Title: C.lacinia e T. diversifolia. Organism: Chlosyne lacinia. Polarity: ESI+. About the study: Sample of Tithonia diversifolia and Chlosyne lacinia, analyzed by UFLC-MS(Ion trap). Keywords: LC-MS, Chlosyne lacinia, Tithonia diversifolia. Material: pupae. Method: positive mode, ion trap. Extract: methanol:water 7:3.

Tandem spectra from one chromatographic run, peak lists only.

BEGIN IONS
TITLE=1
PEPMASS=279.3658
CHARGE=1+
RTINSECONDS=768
149.095 79
167.117 5
187.180 3
201.134 28
205.138 41
219.122 100
223.095 6
225.273 5
255.992 3
261.211 3
END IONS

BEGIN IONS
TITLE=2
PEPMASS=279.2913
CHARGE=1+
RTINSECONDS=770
149.101 97
199.179 4
201.077 13
205.176 36
219.128 100
233.117 4
237.211 5
243.180 3
261.242 2
264.242 4
END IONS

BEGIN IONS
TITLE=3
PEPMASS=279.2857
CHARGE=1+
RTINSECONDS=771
133.179 2
139.180 2
145.180 4
149.178 72
152.148 3
167.086 7
173.120 9
201.137 21
202.148 3
205.138 59
213.179 3
215.117 9
219.121 100
261.166 7
END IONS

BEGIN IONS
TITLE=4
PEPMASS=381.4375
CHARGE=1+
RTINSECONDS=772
149.070 7
157.146 8
159.145 6
161.178 6
163.170 11
165.150 8
169.190 16
171.155 9
173.211 11
179.134 20
181.216 52
184.186 6
187.196 20
197.185 64
199.152 14
201.162 37
205.163 12
215.158 79
225.194 29
231.161 6
233.237 13
243.178 85
247.111 9
261.205 100
275.218 26
279.215 23
293.239 21
346.273 7
END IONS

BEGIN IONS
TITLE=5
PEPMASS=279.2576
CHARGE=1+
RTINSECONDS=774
149.125 95
197.211 3
201.157 10
205.140 40
219.110 100
233.221 3
237.992 5
261.243 10
END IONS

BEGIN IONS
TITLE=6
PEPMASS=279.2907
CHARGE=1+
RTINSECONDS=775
149.176 83
191.094 4
195.056 5
201.148 14
205.074 26
219.149 100
243.124 3
261.319 5
END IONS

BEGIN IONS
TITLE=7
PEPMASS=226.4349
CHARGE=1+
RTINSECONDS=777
68.263 12
79.210 9
81.295 26
83.273 10
93.234 27
95.220 32
95.354 10
97.023 12
98.367 12
107.266 13
109.241 26
121.299 54
154.693 11
154.995 14
155.308 25
183.992 6
196.302 40
208.311 100
209.346 24
END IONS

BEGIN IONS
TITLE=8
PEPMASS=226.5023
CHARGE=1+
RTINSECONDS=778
79.233 7
81.197 18
83.218 10
85.242 26
95.312 20
96.259 28
97.299 10
109.236 13
123.242 9
135.237 17
142.302 12
154.211 20
155.330 43
191.243 19
196.254 88
196.345 11
208.287 100
END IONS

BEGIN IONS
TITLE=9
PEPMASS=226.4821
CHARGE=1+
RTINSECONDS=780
81.055 26
95.106 100
107.148 12
110.148 30
209.157 100
END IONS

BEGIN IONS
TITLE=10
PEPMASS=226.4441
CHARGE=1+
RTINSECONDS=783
79.061 28
155.180 55
206.210 14
209.208 100
END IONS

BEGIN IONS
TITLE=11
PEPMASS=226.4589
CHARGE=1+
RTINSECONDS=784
97.120 91
111.086 47
156.085 56
208.123 100
END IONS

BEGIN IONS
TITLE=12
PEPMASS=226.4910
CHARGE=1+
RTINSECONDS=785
77.229 11
79.302 3
82.364 2
95.280 22
96.195 15
107.270 3
109.242 14
121.181 20
123.208 2
149.242 4
155.054 10
196.293 54
196.507 4
198.211 21
208.323 100
209.180 15
209.454 3
END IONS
